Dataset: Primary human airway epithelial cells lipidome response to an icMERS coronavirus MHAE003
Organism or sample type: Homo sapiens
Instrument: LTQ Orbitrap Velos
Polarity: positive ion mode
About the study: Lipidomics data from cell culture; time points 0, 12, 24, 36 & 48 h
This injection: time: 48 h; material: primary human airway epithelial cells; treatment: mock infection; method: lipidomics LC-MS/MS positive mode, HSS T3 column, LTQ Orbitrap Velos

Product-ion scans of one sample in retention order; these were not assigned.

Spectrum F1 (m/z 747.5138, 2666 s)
| m/z | rel. int. |
|---|---|
| 117.070 | 3 |
| 123.116 | 3 |
| 124.937 | 7 |
| 125.000 | 4 |
| 142.948 | 6 |
| 157.928 | 2 |
| 184.073 | 100 |
| 185.076 | 14 |
| 227.197 | 2 |
| 408.307 | 3 |
| 451.226 | 2 |
| 463.219 | 24 |
| 465.235 | 13 |
| 509.600 | 2 |

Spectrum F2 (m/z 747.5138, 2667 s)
| m/z | rel. int. |
|---|---|
| 184.148 | 32 |
| 307.178 | 6 |
| 311.380 | 36 |
| 339.386 | 27 |
| 391.416 | 5 |
| 419.379 | 11 |
| 461.501 | 7 |
| 463.307 | 21 |
| 475.439 | 8 |
| 491.906 | 6 |
| 562.619 | 13 |
| 564.691 | 7 |
| 575.592 | 7 |
| 615.822 | 6 |
| 634.652 | 10 |
| 635.732 | 28 |
| 645.675 | 9 |
| 649.725 | 47 |
| 650.674 | 5 |
| 660.241 | 11 |
| 672.972 | 6 |
| 684.671 | 5 |
| 687.747 | 28 |
| 688.623 | 14 |
| 689.589 | 17 |
| 691.676 | 9 |
| 695.826 | 5 |
| 701.601 | 6 |
| 711.601 | 18 |
| 712.648 | 6 |
| 715.801 | 7 |
| 717.752 | 7 |
| 728.058 | 7 |
| 729.056 | 12 |
| 729.740 | 100 |
| 730.677 | 19 |

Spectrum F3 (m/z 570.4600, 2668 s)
| m/z | rel. int. |
|---|---|
| 101.023 | 1 |
| 102.091 | 1 |
| 123.117 | 44 |
| 124.120 | 19 |
| 125.123 | 1 |
| 241.143 | 2 |
| 242.146 | 1 |
| 311.294 | 5 |
| 312.297 | 7 |
| 313.300 | 2 |
| 328.321 | 5 |
| 329.324 | 7 |
| 330.327 | 2 |
| 368.352 | 43 |
| 369.355 | 100 |
| 370.358 | 40 |
| 394.367 | 1 |
| 395.370 | 5 |
| 396.373 | 2 |
| 451.434 | 2 |
| 570.462 | 52 |

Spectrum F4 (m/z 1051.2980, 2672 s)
| m/z | rel. int. |
|---|---|
| 350.204 | 20 |
| 385.407 | 21 |
| 444.344 | 18 |
| 503.369 | 21 |
| 568.693 | 21 |
| 667.730 | 17 |
| 703.716 | 19 |
| 711.620 | 29 |
| 714.637 | 18 |
| 717.734 | 22 |
| 722.304 | 28 |
| 747.030 | 42 |
| 750.068 | 24 |
| 766.624 | 19 |
| 786.511 | 19 |
| 791.893 | 16 |
| 824.744 | 19 |
| 840.542 | 23 |
| 851.726 | 30 |
| 865.686 | 22 |
| 868.974 | 26 |
| 881.587 | 18 |
| 903.768 | 25 |
| 908.737 | 21 |
| 917.308 | 66 |
| 939.242 | 57 |
| 939.940 | 23 |
| 940.691 | 26 |
| 966.390 | 99 |
| 969.107 | 26 |
| 975.028 | 41 |
| 994.003 | 44 |
| 1007.102 | 21 |
| 1015.934 | 40 |
| 1033.066 | 100 |
| 1033.870 | 45 |

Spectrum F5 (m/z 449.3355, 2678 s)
| m/z | rel. int. |
|---|---|
| 97.019 | 10 |
| 109.142 | 13 |
| 123.117 | 29 |
| 125.162 | 6 |
| 137.151 | 14 |
| 151.185 | 26 |
| 161.177 | 5 |
| 165.209 | 6 |
| 183.104 | 7 |
| 225.254 | 5 |
| 253.299 | 5 |
| 265.164 | 5 |
| 277.306 | 6 |
| 305.355 | 8 |
| 323.321 | 10 |
| 329.292 | 77 |
| 337.412 | 7 |
| 347.386 | 5 |
| 351.347 | 8 |
| 361.365 | 9 |
| 363.360 | 5 |
| 365.445 | 11 |
| 373.449 | 5 |
| 375.462 | 6 |
| 391.454 | 28 |
| 393.387 | 100 |
| 403.463 | 14 |
| 407.501 | 8 |
| 413.697 | 26 |
| 414.793 | 5 |
| 417.486 | 17 |
| 419.407 | 10 |
| 421.504 | 15 |
| 430.521 | 20 |
| 432.463 | 18 |
| 433.203 | 5 |

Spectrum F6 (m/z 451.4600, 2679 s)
| m/z | rel. int. |
|---|---|
| 99.087 | 29 |
| 109.044 | 3 |
| 111.126 | 2 |
| 123.085 | 18 |
| 125.089 | 3 |
| 137.122 | 4 |
| 140.095 | 35 |
| 155.090 | 23 |
| 179.222 | 3 |
| 181.189 | 3 |
| 183.153 | 3 |
| 185.144 | 2 |
| 193.224 | 2 |
| 267.291 | 2 |
| 309.348 | 2 |
| 310.361 | 3 |
| 311.261 | 6 |
| 312.369 | 6 |
| 322.315 | 5 |
| 323.380 | 13 |
| 353.305 | 2 |
| 363.366 | 2 |
| 376.384 | 2 |
| 378.385 | 13 |
| 381.344 | 2 |
| 391.311 | 5 |
| 393.431 | 3 |
| 394.442 | 2 |
| 395.372 | 42 |
| 407.410 | 2 |
| 409.499 | 3 |
| 415.368 | 6 |
| 419.370 | 12 |
| 423.522 | 2 |
| 433.449 | 100 |
| 434.365 | 16 |

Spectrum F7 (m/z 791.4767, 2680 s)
| m/z | rel. int. |
|---|---|
| 409.326 | 2 |
| 435.171 | 100 |
| 436.129 | 17 |
| 453.228 | 15 |
| 454.294 | 3 |
| 463.222 | 93 |
| 464.203 | 24 |
| 465.292 | 3 |
| 481.350 | 17 |
| 482.307 | 2 |
| 483.377 | 2 |
| 489.456 | 2 |
| 515.158 | 3 |
| 605.776 | 7 |
| 606.628 | 46 |
| 619.623 | 4 |
| 651.748 | 2 |
| 678.791 | 3 |
| 679.665 | 3 |
| 703.895 | 2 |
| 706.602 | 3 |
| 715.572 | 2 |
| 731.654 | 3 |
| 732.724 | 3 |
| 733.730 | 3 |
| 747.595 | 2 |
| 755.515 | 3 |
| 757.792 | 2 |
| 772.703 | 4 |
| 773.688 | 31 |
| 774.712 | 8 |

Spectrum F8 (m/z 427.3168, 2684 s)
| m/z | rel. int. |
|---|---|
| 109.143 | 2 |
| 111.123 | 2 |
| 129.117 | 4 |
| 142.993 | 16 |
| 177.227 | 2 |
| 185.212 | 7 |
| 189.122 | 14 |
| 193.180 | 2 |
| 203.142 | 2 |
| 215.159 | 5 |
| 217.175 | 100 |
| 218.028 | 2 |
| 245.213 | 2 |
| 269.166 | 32 |
| 270.122 | 2 |
| 285.108 | 3 |
| 287.327 | 9 |
| 299.233 | 3 |
| 301.282 | 6 |
| 308.201 | 4 |
| 315.260 | 16 |
| 325.393 | 2 |
| 339.226 | 4 |
| 353.429 | 2 |
| 357.373 | 3 |
| 367.377 | 5 |
| 371.357 | 7 |
| 380.455 | 4 |
| 383.703 | 5 |
| 385.445 | 4 |
| 391.422 | 4 |
| 395.264 | 5 |
| 397.079 | 3 |
| 398.471 | 4 |
| 409.443 | 64 |
| 410.389 | 17 |

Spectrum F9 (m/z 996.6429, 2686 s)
| m/z | rel. int. |
|---|---|
| 429.234 | 9 |
| 435.247 | 4 |
| 510.618 | 5 |
| 520.385 | 11 |
| 654.552 | 10 |
| 655.459 | 4 |
| 672.839 | 10 |
| 679.908 | 4 |
| 712.438 | 4 |
| 792.649 | 16 |
| 806.888 | 5 |
| 815.795 | 4 |
| 816.886 | 16 |
| 833.647 | 4 |
| 834.741 | 10 |
| 836.684 | 5 |
| 839.006 | 7 |
| 845.393 | 7 |
| 851.886 | 6 |
| 856.906 | 9 |
| 864.686 | 6 |
| 875.962 | 4 |
| 877.544 | 7 |
| 883.129 | 4 |
| 884.755 | 4 |
| 894.752 | 4 |
| 895.563 | 7 |
| 910.025 | 7 |
| 911.620 | 21 |
| 933.922 | 6 |
| 941.360 | 7 |
| 952.700 | 4 |
| 964.810 | 11 |
| 978.938 | 100 |
| 979.794 | 20 |
| 986.309 | 9 |

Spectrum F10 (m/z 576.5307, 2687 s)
| m/z | rel. int. |
|---|---|
| 197.148 | 2 |
| 309.324 | 9 |
| 335.233 | 2 |
| 352.336 | 15 |
| 353.309 | 1 |
| 421.449 | 18 |
| 422.417 | 1 |
| 464.485 | 100 |
| 465.461 | 9 |
| 515.817 | 1 |
| 517.576 | 2 |
| 518.579 | 3 |
| 520.465 | 2 |
| 522.312 | 2 |
| 557.637 | 4 |
| 558.579 | 8 |
| 559.540 | 4 |

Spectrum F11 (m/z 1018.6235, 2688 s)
| m/z | rel. int. |
|---|---|
| 856.740 | 100 |
| 857.745 | 28 |

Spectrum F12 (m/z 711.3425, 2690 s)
| m/z | rel. int. |
|---|---|
| 211.032 | 1 |
| 227.240 | 1 |
| 303.373 | 1 |
| 337.353 | 5 |
| 361.297 | 1 |
| 373.369 | 1 |
| 475.311 | 3 |
| 476.313 | 2 |
| 533.875 | 1 |
| 544.970 | 1 |
| 572.061 | 1 |
| 574.742 | 2 |
| 575.632 | 6 |
| 590.783 | 1 |
| 591.586 | 2 |
| 613.671 | 2 |
| 639.950 | 2 |
| 640.671 | 1 |
| 650.868 | 1 |
| 651.683 | 3 |
| 652.745 | 2 |
| 653.745 | 1 |
| 655.445 | 2 |
| 692.660 | 7 |
| 693.731 | 17 |
| 694.456 | 100 |

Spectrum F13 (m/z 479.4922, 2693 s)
| m/z | rel. int. |
|---|---|
| 123.136 | 1 |
| 140.090 | 100 |
| 169.116 | 1 |
| 323.337 | 1 |
| 377.387 | 1 |
| 406.435 | 5 |
| 419.456 | 2 |
| 420.455 | 2 |
| 421.446 | 1 |
| 422.439 | 2 |
| 423.369 | 9 |
| 432.233 | 1 |
| 433.488 | 2 |
| 434.459 | 8 |
| 437.443 | 1 |
| 460.521 | 7 |
| 461.487 | 41 |
| 462.503 | 11 |
| 463.408 | 1 |

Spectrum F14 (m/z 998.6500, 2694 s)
| m/z | rel. int. |
|---|---|
| 287.016 | 5 |
| 315.150 | 6 |
| 361.350 | 11 |
| 371.072 | 5 |
| 474.564 | 14 |
| 494.536 | 10 |
| 510.808 | 8 |
| 547.658 | 8 |
| 549.501 | 7 |
| 571.509 | 4 |
| 617.539 | 5 |
| 655.708 | 7 |
| 690.765 | 5 |
| 697.929 | 10 |
| 778.401 | 5 |
| 786.799 | 8 |
| 787.951 | 4 |
| 791.638 | 6 |
| 816.588 | 12 |
| 833.649 | 5 |
| 836.729 | 20 |
| 854.342 | 6 |
| 878.573 | 16 |
| 886.829 | 5 |
| 893.291 | 13 |
| 897.800 | 5 |
| 911.850 | 5 |
| 913.660 | 26 |
| 936.846 | 8 |
| 955.242 | 9 |
| 962.590 | 5 |
| 968.951 | 17 |
| 980.028 | 14 |
| 980.844 | 100 |
| 981.866 | 15 |
| 984.215 | 6 |

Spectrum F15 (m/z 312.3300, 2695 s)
| m/z | rel. int. |
|---|---|
| 95.102 | 14 |
| 97.121 | 14 |
| 121.104 | 11 |
| 125.151 | 10 |
| 144.061 | 6 |
| 149.083 | 7 |
| 164.166 | 5 |
| 177.119 | 5 |
| 180.228 | 6 |
| 181.125 | 8 |
| 190.181 | 8 |
| 194.187 | 7 |
| 194.953 | 6 |
| 196.017 | 5 |
| 197.247 | 6 |
| 200.227 | 7 |
| 201.214 | 5 |
| 210.201 | 7 |
| 214.242 | 16 |
| 215.140 | 6 |
| 234.164 | 8 |
| 237.286 | 25 |
| 240.301 | 6 |
| 252.305 | 20 |
| 254.322 | 13 |
| 269.250 | 6 |
| 271.185 | 5 |
| 294.344 | 100 |

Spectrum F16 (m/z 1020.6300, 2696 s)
| m/z | rel. int. |
|---|---|
| 347.094 | 1 |
| 348.097 | 1 |
| 365.104 | 1 |
| 509.147 | 1 |
| 510.150 | 1 |
| 527.157 | 2 |
| 528.162 | 1 |
| 529.162 | 1 |
| 694.524 | 1 |
| 695.523 | 2 |
| 696.528 | 1 |
| 856.572 | 8 |
| 857.577 | 45 |
| 858.579 | 47 |
| 1020.633 | 100 |

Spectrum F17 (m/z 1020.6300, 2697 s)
| m/z | rel. int. |
|---|---|
| 856.762 | 15 |
| 857.764 | 100 |
| 858.777 | 57 |

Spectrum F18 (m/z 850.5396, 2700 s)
| m/z | rel. int. |
|---|---|
| 107.057 | 6 |
| 115.860 | 6 |
| 127.938 | 7 |
| 145.039 | 7 |
| 154.904 | 6 |
| 162.796 | 6 |
| 179.115 | 5 |
| 184.073 | 100 |
| 227.197 | 9 |
| 268.302 | 6 |
| 289.204 | 6 |
| 330.039 | 7 |
| 405.766 | 6 |
| 430.087 | 6 |
| 508.121 | 6 |
| 539.509 | 6 |
| 543.686 | 6 |
| 619.547 | 7 |
| 622.201 | 6 |
| 667.527 | 21 |
| 719.102 | 6 |
| 765.469 | 12 |
| 792.481 | 49 |

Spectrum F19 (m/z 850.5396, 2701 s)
| m/z | rel. int. |
|---|---|
| 184.104 | 9 |
| 287.075 | 7 |
| 311.300 | 9 |
| 495.348 | 7 |
| 520.497 | 6 |
| 567.006 | 18 |
| 610.588 | 7 |
| 618.859 | 9 |
| 662.404 | 6 |
| 677.476 | 10 |
| 679.504 | 6 |
| 694.572 | 6 |
| 702.897 | 6 |
| 709.766 | 13 |
| 730.638 | 5 |
| 734.231 | 7 |
| 736.568 | 5 |
| 738.927 | 11 |
| 742.476 | 6 |
| 763.095 | 8 |
| 763.758 | 24 |
| 764.598 | 7 |
| 765.692 | 33 |
| 774.921 | 13 |
| 776.170 | 19 |
| 776.912 | 7 |
| 777.865 | 8 |
| 790.844 | 24 |
| 791.714 | 61 |
| 792.607 | 100 |
| 793.605 | 6 |
| 814.678 | 8 |
| 818.656 | 10 |
| 832.772 | 70 |
| 833.821 | 13 |
| 839.816 | 9 |

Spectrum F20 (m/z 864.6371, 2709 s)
| m/z | rel. int. |
|---|---|
| 227.183 | 72 |
| 255.140 | 100 |
| 485.279 | 3 |
| 487.519 | 3 |
| 515.447 | 2 |
| 531.556 | 1 |
| 722.633 | 1 |
| 805.617 | 2 |
| 846.702 | 3 |
| 847.667 | 25 |
| 864.638 | 1 |

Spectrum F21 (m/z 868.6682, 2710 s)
| m/z | rel. int. |
|---|---|
| 227.124 | 74 |
| 227.929 | 2 |
| 255.212 | 100 |
| 255.929 | 3 |
| 271.224 | 3 |
| 299.183 | 3 |
| 359.234 | 3 |
| 387.278 | 3 |
| 850.681 | 2 |
| 851.813 | 4 |

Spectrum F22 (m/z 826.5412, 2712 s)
| m/z | rel. int. |
|---|---|
| 184.126 | 27 |
| 314.350 | 10 |
| 341.301 | 7 |
| 500.505 | 5 |
| 513.676 | 4 |
| 522.518 | 5 |
| 543.456 | 5 |
| 629.423 | 8 |
| 641.666 | 27 |
| 643.800 | 6 |
| 662.058 | 4 |
| 664.120 | 4 |
| 666.856 | 5 |
| 673.606 | 5 |
| 678.900 | 4 |
| 696.698 | 5 |
| 714.106 | 5 |
| 714.707 | 14 |
| 725.707 | 11 |
| 726.735 | 29 |
| 728.489 | 5 |
| 734.560 | 4 |
| 738.705 | 8 |
| 739.614 | 11 |
| 740.706 | 8 |
| 741.654 | 17 |
| 751.851 | 8 |
| 767.689 | 20 |
| 770.586 | 20 |
| 783.538 | 7 |
| 790.768 | 9 |
| 792.636 | 7 |
| 794.277 | 5 |
| 808.699 | 100 |
| 809.488 | 10 |
| 811.759 | 5 |

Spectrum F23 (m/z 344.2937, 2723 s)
| m/z | rel. int. |
|---|---|
| 172.136 | 10 |
| 190.019 | 11 |
| 216.228 | 6 |
| 241.190 | 15 |
| 259.328 | 5 |
| 282.888 | 7 |
| 284.108 | 9 |
| 288.940 | 8 |
| 298.147 | 13 |
| 302.248 | 7 |
| 309.164 | 5 |
| 326.254 | 41 |
| 327.306 | 100 |
| 328.018 | 8 |
| 329.285 | 61 |
| 330.322 | 27 |

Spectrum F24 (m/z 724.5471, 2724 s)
| m/z | rel. int. |
|---|---|
| 184.101 | 100 |
| 184.960 | 4 |
| 335.352 | 10 |
| 340.388 | 1 |
| 361.279 | 5 |
| 364.337 | 8 |
| 365.295 | 1 |
| 366.436 | 1 |
| 386.343 | 2 |
| 390.303 | 24 |
| 486.528 | 1 |
| 541.527 | 16 |
| 583.614 | 7 |
| 601.501 | 2 |
| 625.599 | 3 |
| 626.742 | 3 |
| 639.386 | 1 |
| 647.553 | 1 |
| 648.657 | 2 |
| 649.682 | 1 |
| 663.899 | 1 |
| 665.487 | 81 |
| 666.510 | 5 |
| 667.563 | 1 |
| 678.634 | 1 |
| 689.922 | 2 |
| 705.695 | 3 |
| 706.702 | 14 |
| 707.701 | 6 |

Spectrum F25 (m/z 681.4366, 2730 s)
| m/z | rel. int. |
|---|---|
| 184.070 | 22 |
| 227.264 | 8 |
| 255.167 | 9 |
| 283.222 | 8 |
| 341.276 | 35 |
| 342.179 | 8 |
| 363.315 | 20 |
| 375.319 | 11 |
| 397.187 | 8 |
| 419.333 | 24 |
| 423.419 | 75 |
| 424.376 | 100 |
| 425.396 | 35 |
| 475.294 | 8 |
| 547.652 | 11 |
| 551.477 | 11 |
| 557.564 | 8 |
| 561.596 | 9 |
| 563.557 | 10 |
| 569.530 | 98 |
| 579.545 | 8 |
| 593.742 | 10 |
| 604.630 | 9 |
| 607.500 | 12 |
| 619.744 | 8 |
| 620.739 | 15 |
| 621.649 | 16 |
| 622.576 | 10 |
| 623.479 | 18 |
| 624.488 | 16 |
| 625.492 | 59 |
| 645.521 | 12 |
| 662.689 | 34 |
| 663.632 | 88 |
| 664.574 | 17 |
| 672.733 | 9 |

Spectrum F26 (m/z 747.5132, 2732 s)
| m/z | rel. int. |
|---|---|
| 108.141 | 1 |
| 117.070 | 5 |
| 124.938 | 2 |
| 124.999 | 4 |
| 142.949 | 2 |
| 173.020 | 2 |
| 184.073 | 100 |
| 185.076 | 13 |
| 193.083 | 2 |
| 283.160 | 2 |
| 391.278 | 2 |
| 433.067 | 2 |
| 463.216 | 7 |
| 465.231 | 4 |
| 507.148 | 2 |
| 516.400 | 2 |
| 564.467 | 26 |
| 649.594 | 2 |
| 692.466 | 2 |

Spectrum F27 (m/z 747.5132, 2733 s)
| m/z | rel. int. |
|---|---|
| 183.984 | 31 |
| 309.283 | 5 |
| 311.213 | 14 |
| 325.195 | 7 |
| 337.411 | 7 |
| 339.388 | 8 |
| 351.370 | 4 |
| 390.289 | 7 |
| 414.375 | 6 |
| 463.327 | 7 |
| 464.428 | 5 |
| 492.004 | 4 |
| 507.614 | 4 |
| 547.442 | 5 |
| 561.681 | 6 |
| 562.582 | 10 |
| 563.577 | 4 |
| 564.535 | 15 |
| 575.653 | 4 |
| 577.590 | 4 |
| 606.659 | 7 |
| 634.578 | 4 |
| 649.649 | 21 |
| 666.757 | 4 |
| 671.781 | 5 |
| 673.738 | 4 |
| 683.691 | 6 |
| 685.715 | 4 |
| 687.712 | 26 |
| 688.639 | 68 |
| 689.720 | 14 |
| 698.638 | 5 |
| 711.686 | 24 |
| 715.655 | 8 |
| 729.616 | 100 |
| 730.560 | 15 |

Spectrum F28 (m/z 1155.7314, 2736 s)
| m/z | rel. int. |
|---|---|
| 281.331 | 7 |
| 565.514 | 24 |
| 570.383 | 24 |
| 694.257 | 25 |
| 799.895 | 12 |
| 827.538 | 25 |
| 853.547 | 77 |
| 877.853 | 59 |
| 899.308 | 14 |
| 954.901 | 49 |
| 961.749 | 59 |
| 1021.854 | 11 |
| 1024.109 | 44 |
| 1035.576 | 32 |
| 1044.437 | 8 |
| 1060.274 | 32 |
| 1069.131 | 4 |
| 1070.792 | 13 |
| 1102.021 | 8 |
| 1119.801 | 25 |
| 1137.509 | 28 |
| 1138.120 | 18 |
| 1139.330 | 100 |

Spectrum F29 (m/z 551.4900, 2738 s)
| m/z | rel. int. |
|---|---|
| 121.139 | 12 |
| 122.150 | 6 |
| 123.111 | 14 |
| 125.059 | 5 |
| 135.074 | 19 |
| 136.068 | 7 |
| 137.121 | 19 |
| 138.163 | 7 |
| 139.063 | 4 |
| 149.131 | 13 |
| 150.113 | 4 |
| 153.176 | 5 |
| 163.142 | 6 |
| 165.122 | 5 |
| 211.250 | 4 |
| 219.231 | 19 |
| 220.220 | 16 |
| 221.201 | 9 |
| 222.267 | 5 |
| 237.211 | 100 |
| 238.223 | 96 |
| 239.219 | 81 |
| 240.216 | 54 |
| 265.277 | 10 |
| 266.269 | 8 |
| 293.329 | 11 |
| 294.285 | 19 |
| 295.284 | 9 |
| 476.561 | 24 |
| 477.514 | 17 |
| 491.505 | 14 |
| 494.531 | 6 |
| 495.464 | 11 |
| 532.660 | 11 |
| 533.615 | 26 |
| 534.606 | 4 |

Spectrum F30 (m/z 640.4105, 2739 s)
| m/z | rel. int. |
|---|---|
| 207.175 | 4 |
| 312.274 | 4 |
| 326.367 | 6 |
| 340.405 | 4 |
| 373.340 | 6 |
| 385.452 | 4 |
| 402.440 | 4 |
| 433.180 | 6 |
| 500.486 | 4 |
| 510.451 | 4 |
| 511.507 | 7 |
| 520.352 | 5 |
| 524.891 | 6 |
| 525.555 | 8 |
| 526.852 | 4 |
| 528.307 | 10 |
| 541.581 | 4 |
| 542.723 | 5 |
| 546.607 | 4 |
| 547.650 | 8 |
| 550.882 | 15 |
| 556.533 | 13 |
| 564.028 | 4 |
| 568.716 | 17 |
| 578.761 | 7 |
| 580.645 | 16 |
| 582.706 | 35 |
| 583.531 | 12 |
| 584.538 | 45 |
| 596.832 | 9 |
| 605.009 | 15 |
| 605.718 | 7 |
| 608.709 | 6 |
| 621.791 | 13 |
| 622.685 | 100 |
| 623.592 | 70 |

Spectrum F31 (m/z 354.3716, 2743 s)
| m/z | rel. int. |
|---|---|
| 103.078 | 100 |
| 118.091 | 3 |
| 119.128 | 2 |
| 125.102 | 1 |
| 175.073 | 57 |
| 175.897 | 2 |
| 267.168 | 1 |
| 270.243 | 1 |
| 280.218 | 1 |
| 284.292 | 4 |
| 285.333 | 3 |
| 286.244 | 10 |
| 294.360 | 1 |
| 295.357 | 3 |
| 296.305 | 9 |
| 304.206 | 1 |
| 312.376 | 23 |
| 313.358 | 1 |
| 322.328 | 4 |
| 337.287 | 34 |

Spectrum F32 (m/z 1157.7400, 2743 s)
| m/z | rel. int. |
|---|---|
| 96.926 | 1 |
| 99.044 | 1 |
| 111.044 | 3 |
| 112.864 | 1 |
| 125.059 | 2 |
| 133.085 | 3 |
| 155.070 | 3 |
| 225.185 | 1 |
| 227.200 | 100 |
| 228.203 | 33 |
| 241.788 | 1 |
| 255.231 | 86 |
| 256.235 | 32 |
| 283.262 | 94 |
| 284.266 | 38 |
| 297.676 | 2 |
| 330.193 | 1 |
| 363.437 | 2 |
| 374.042 | 1 |
| 379.299 | 1 |
| 409.408 | 1 |
| 413.863 | 1 |
| 496.513 | 1 |
| 720.153 | 1 |
| 972.406 | 1 |
| 1122.562 | 1 |
| 1147.615 | 1 |

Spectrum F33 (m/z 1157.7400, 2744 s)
| m/z | rel. int. |
|---|---|
| 255.197 | 48 |
| 283.226 | 100 |
| 284.202 | 42 |
| 299.219 | 3 |
| 309.316 | 2 |
| 313.165 | 2 |
| 332.262 | 2 |
| 343.314 | 2 |
| 387.412 | 3 |
| 415.367 | 2 |
| 416.401 | 3 |
| 426.459 | 1 |
| 471.274 | 2 |
| 529.715 | 3 |
| 531.385 | 4 |
| 543.617 | 2 |
| 560.320 | 2 |
| 569.615 | 2 |
| 586.476 | 1 |
| 603.564 | 2 |
| 630.638 | 2 |
| 648.727 | 3 |
| 691.468 | 2 |
| 703.308 | 2 |
| 734.874 | 2 |
| 794.480 | 2 |
| 796.822 | 1 |
| 829.925 | 5 |
| 868.820 | 3 |
| 913.604 | 2 |
| 952.002 | 2 |
| 965.879 | 2 |
| 1066.839 | 1 |
| 1113.942 | 2 |
| 1139.932 | 5 |
| 1140.944 | 23 |

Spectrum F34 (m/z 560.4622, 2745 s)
| m/z | rel. int. |
|---|---|
| 138.125 | 12 |
| 251.210 | 17 |
| 276.997 | 3 |
| 332.330 | 3 |
| 363.385 | 99 |
| 364.327 | 6 |
| 374.219 | 2 |
| 388.342 | 6 |
| 389.389 | 8 |
| 431.832 | 1 |
| 443.454 | 1 |
| 445.526 | 1 |
| 448.337 | 100 |
| 449.307 | 5 |
| 458.533 | 2 |
| 460.554 | 1 |
| 472.675 | 1 |
| 473.576 | 3 |
| 476.531 | 4 |
| 485.379 | 1 |
| 486.503 | 52 |
| 487.498 | 3 |
| 488.454 | 1 |
| 500.502 | 24 |
| 501.458 | 5 |
| 502.546 | 4 |
| 503.558 | 7 |
| 516.698 | 1 |
| 523.698 | 1 |
| 524.635 | 2 |
| 528.415 | 2 |
| 530.650 | 1 |
| 541.553 | 8 |
| 542.493 | 29 |
| 543.497 | 8 |
| 551.370 | 1 |

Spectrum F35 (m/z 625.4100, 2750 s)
| m/z | rel. int. |
|---|---|
| 200.957 | 6 |
| 215.060 | 2 |
| 231.069 | 2 |
| 233.254 | 1 |
| 249.183 | 2 |
| 251.083 | 10 |
| 269.068 | 1 |
| 331.196 | 2 |
| 341.119 | 9 |
| 387.292 | 13 |
| 393.451 | 2 |
| 411.406 | 10 |
| 413.296 | 2 |
| 503.542 | 7 |
| 513.337 | 2 |
| 514.770 | 1 |
| 515.447 | 31 |
| 517.474 | 37 |
| 533.438 | 45 |
| 568.460 | 5 |
| 569.442 | 23 |
| 607.475 | 100 |
| 608.375 | 3 |

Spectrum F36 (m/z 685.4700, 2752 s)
| m/z | rel. int. |
|---|---|
| 227.218 | 5 |
| 341.121 | 11 |
| 342.055 | 9 |
| 355.068 | 9 |
| 356.219 | 22 |
| 412.398 | 6 |
| 429.086 | 83 |
| 430.202 | 100 |
| 446.274 | 6 |
| 449.444 | 8 |
| 462.472 | 5 |
| 503.424 | 5 |
| 517.579 | 6 |
| 522.700 | 7 |
| 544.567 | 6 |
| 549.639 | 7 |
| 552.679 | 5 |
| 565.660 | 6 |
| 567.599 | 5 |
| 573.514 | 8 |
| 580.538 | 9 |
| 593.669 | 8 |
| 597.881 | 5 |
| 599.634 | 6 |
| 600.561 | 6 |
| 609.488 | 5 |
| 624.935 | 7 |
| 625.621 | 14 |
| 626.665 | 95 |
| 627.626 | 27 |
| 628.590 | 6 |
| 629.521 | 5 |
| 648.781 | 5 |
| 666.702 | 24 |
| 667.662 | 65 |
| 668.710 | 20 |

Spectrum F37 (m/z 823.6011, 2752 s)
| m/z | rel. int. |
|---|---|
| 102.091 | 2 |
| 123.116 | 14 |
| 166.158 | 3 |
| 202.107 | 12 |
| 283.262 | 6 |
| 284.185 | 19 |
| 324.216 | 4 |
| 340.320 | 100 |
| 366.335 | 6 |
| 367.258 | 1 |
| 402.211 | 10 |
| 422.398 | 3 |
| 524.320 | 1 |
| 583.467 | 2 |
| 623.497 | 32 |
| 649.513 | 1 |
| 705.575 | 3 |
| 823.601 | 32 |

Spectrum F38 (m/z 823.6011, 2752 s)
| m/z | rel. int. |
|---|---|
| 202.076 | 2 |
| 283.291 | 7 |
| 284.225 | 16 |
| 340.355 | 60 |
| 341.214 | 2 |
| 366.420 | 3 |
| 367.289 | 1 |
| 402.238 | 16 |
| 422.440 | 3 |
| 485.369 | 2 |
| 524.382 | 1 |
| 540.593 | 1 |
| 567.490 | 9 |
| 583.619 | 5 |
| 623.630 | 100 |
| 624.447 | 2 |
| 625.106 | 1 |
| 649.666 | 3 |
| 705.685 | 18 |
| 723.079 | 2 |
| 723.744 | 13 |
| 805.765 | 3 |

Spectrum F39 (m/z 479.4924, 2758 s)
| m/z | rel. int. |
|---|---|
| 109.010 | 1 |
| 123.116 | 4 |
| 125.156 | 2 |
| 140.099 | 100 |
| 151.136 | 2 |
| 153.136 | 2 |
| 165.211 | 2 |
| 193.197 | 2 |
| 195.109 | 2 |
| 210.147 | 2 |
| 242.255 | 23 |
| 243.272 | 7 |
| 293.326 | 1 |
| 309.387 | 4 |
| 323.355 | 1 |
| 366.378 | 2 |
| 377.424 | 2 |
| 395.386 | 1 |
| 401.259 | 2 |
| 404.397 | 30 |
| 405.405 | 31 |
| 406.258 | 1 |
| 407.377 | 2 |
| 418.702 | 2 |
| 419.511 | 5 |
| 420.490 | 2 |
| 421.411 | 6 |
| 423.454 | 14 |
| 432.531 | 6 |
| 433.479 | 8 |
| 434.433 | 4 |
| 437.430 | 1 |
| 443.428 | 5 |
| 460.500 | 50 |
| 461.486 | 83 |
| 462.446 | 9 |

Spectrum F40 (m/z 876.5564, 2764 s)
| m/z | rel. int. |
|---|---|
| 106.905 | 5 |
| 130.908 | 4 |
| 140.991 | 3 |
| 143.094 | 3 |
| 150.153 | 4 |
| 164.929 | 5 |
| 184.073 | 27 |
| 185.088 | 4 |
| 290.959 | 6 |
| 308.971 | 6 |
| 388.127 | 4 |
| 433.332 | 4 |
| 435.188 | 17 |
| 463.215 | 19 |
| 471.267 | 3 |
| 598.531 | 4 |
| 791.479 | 100 |
| 818.497 | 11 |
